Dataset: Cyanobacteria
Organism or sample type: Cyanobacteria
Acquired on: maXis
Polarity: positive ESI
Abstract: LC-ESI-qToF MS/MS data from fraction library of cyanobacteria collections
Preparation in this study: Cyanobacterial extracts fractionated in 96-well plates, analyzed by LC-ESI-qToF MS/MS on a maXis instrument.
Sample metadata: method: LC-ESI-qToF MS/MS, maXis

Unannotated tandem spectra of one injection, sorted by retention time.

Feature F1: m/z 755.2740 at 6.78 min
strong (>30%): 389.265
medium (5-30%): 168.101 186.112 196.132 316.090 346.075 390.150 390.268
weak (<5%): 169.109 203.068 271.205 288.930 588.287 753.494

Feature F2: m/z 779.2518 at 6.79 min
strong (>30%): 551.173 553.169 664.250 777.339
medium (5-30%): 335.155 366.068 461.137 464.240 465.251 552.170 554.172 555.166 665.256 666.256

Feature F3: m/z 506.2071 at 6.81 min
strong (>30%): 146.056 230.124 417.754 448.310 467.270 503.226 504.254
medium (5-30%): 135.000 205.155 228.999 290.922 294.189 454.240 504.297

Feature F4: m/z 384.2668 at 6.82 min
strong (>30%): 227.127
medium (5-30%): 105.068 121.062 135.077 165.096 188.150 192.147 201.105 225.075 228.130 299.203 333.143 340.130 382.268

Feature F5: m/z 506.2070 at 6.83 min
strong (>30%): 220.202 448.305 504.328
medium (5-30%): 105.074 165.135 166.054 177.111 179.137 278.136 321.813 380.154 417.743 439.145 503.291

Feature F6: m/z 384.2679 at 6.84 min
strong (>30%): 227.126
medium (5-30%): 104.057 133.085 149.093 165.085 183.103 222.144 228.130 244.902 251.156 309.199 355.762 371.230 382.267

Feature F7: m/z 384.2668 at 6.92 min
strong (>30%): 227.126
medium (5-30%): 141.161 165.089 181.126 196.937 206.136 210.120 227.181 228.129 229.132 261.221 309.199 329.197 382.240

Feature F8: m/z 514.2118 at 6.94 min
strong (>30%): 382.175
medium (5-30%): 145.103 193.144 205.112 235.149 239.089 271.086 278.089 383.179 384.180 385.175 431.287 433.293 495.379

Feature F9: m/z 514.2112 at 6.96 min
strong (>30%): 382.175 383.176
medium (5-30%): 166.095 186.120 340.946 384.170 385.166 400.758 417.749 433.291 506.266 507.268 508.255 509.261

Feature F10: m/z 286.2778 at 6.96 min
strong (>30%): 147.113 161.135 234.055 260.817 268.297 284.290 284.329
medium (5-30%): 143.988 165.165 209.150 217.195 253.231 284.157 284.231

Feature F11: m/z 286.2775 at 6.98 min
strong (>30%): 135.116 142.167 189.999 204.039 210.060 213.145 221.134 263.123 284.328 284.355
medium (5-30%): 136.080 157.087 244.015 284.293

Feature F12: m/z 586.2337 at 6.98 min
strong (>30%): 206.075 250.104 359.179 364.167 382.182 453.321 568.281 586.229
medium (5-30%): 150.050 246.116 345.165 357.212 454.253 568.402

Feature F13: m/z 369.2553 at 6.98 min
strong (>30%): 121.062 227.125 327.071
medium (5-30%): 105.070 129.987 166.031 166.090 206.983 208.934 215.024 227.241 233.033 250.132 345.864

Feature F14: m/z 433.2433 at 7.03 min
strong (>30%): 209.138 215.154 226.941 227.084 229.873 249.211 254.113 257.186 273.154 293.139 339.166 416.300 430.184 431.324

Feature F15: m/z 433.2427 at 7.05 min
strong (>30%): 128.089 158.967 183.124 198.103 226.948 227.205 273.150 311.296 361.182 376.338 401.303 413.291 430.386 433.240

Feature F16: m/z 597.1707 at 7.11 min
strong (>30%): 311.256
medium (5-30%): 159.121 226.951 290.179 307.187 309.199 312.258 324.901 373.200 445.224 455.305 508.139 517.332 595.378

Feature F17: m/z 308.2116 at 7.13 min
strong (>30%): 78.084 112.026 116.040 164.113 173.118 182.124 191.131 253.184 264.979 289.207 289.270 290.281 297.215 306.165

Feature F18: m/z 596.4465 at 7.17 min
strong (>30%): 308.246 311.256
medium (5-30%): 308.748 312.259 452.380 452.881
weak (<5%): 309.249 311.843 453.381

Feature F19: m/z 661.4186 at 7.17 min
strong (>30%): 327.219 373.223
medium (5-30%): 271.192 328.221 345.229 346.231 374.229 375.230 376.316 391.234 615.481
weak (<5%): 253.183 289.202 377.218

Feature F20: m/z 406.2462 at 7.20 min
strong (>30%): 104.854 107.088 123.116 135.116 138.996 166.089 179.179 197.954 228.084 262.158 294.290 335.201 340.985 354.246

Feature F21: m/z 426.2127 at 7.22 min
strong (>30%): 388.192
medium (5-30%): 121.102 135.123 136.035 220.930 235.121 268.184 310.232 311.247 343.182 355.224 402.202 406.193 417.494

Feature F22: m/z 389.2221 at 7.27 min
strong (>30%): 311.255
medium (5-30%): 109.105 149.022 182.089 205.032 236.157 238.158 247.183 253.165 276.202 305.165 306.073 327.228 387.279

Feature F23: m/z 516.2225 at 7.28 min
strong (>30%): 382.172 384.167 514.275
medium (5-30%): 133.088 224.926 230.160 279.185 371.161 373.223 383.179 451.163 496.234 513.318 513.553

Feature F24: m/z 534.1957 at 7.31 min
strong (>30%): 532.256
medium (5-30%): 161.094 192.109 230.075 304.894 321.195 349.158 379.034 382.174 401.270 405.139 466.211 496.221 497.325

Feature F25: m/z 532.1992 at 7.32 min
strong (>30%): 107.972 130.085 167.130 179.142 186.997 327.178 365.149 395.323 398.153 400.152 464.878 498.315 530.284 530.637

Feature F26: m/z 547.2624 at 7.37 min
strong (>30%): 191.181 227.167 227.199 271.119 291.234 311.177 314.220 325.062 339.210 391.276 404.183 425.307 487.303 545.265

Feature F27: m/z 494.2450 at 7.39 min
strong (>30%): 135.115 172.024 221.925 288.920 295.210 360.194 422.677 451.314 491.251 491.299 492.293
medium (5-30%): 107.086 406.269 460.406

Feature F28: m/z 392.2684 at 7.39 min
strong (>30%): 150.087 220.162 221.174 236.157 250.177 290.206 374.299 375.303
medium (5-30%): 108.042 151.100 182.984 222.177 325.276 341.195

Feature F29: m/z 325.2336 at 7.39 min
strong (>30%): 105.005 115.026 144.148 153.117 165.124 183.102 209.023 231.208 237.878 266.130 284.147 303.291 322.355 323.260

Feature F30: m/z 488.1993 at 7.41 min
strong (>30%): 130.082 139.085 148.077 161.057 164.107 219.182 282.950 283.308 315.193 339.147 353.258 485.285 485.779 486.318
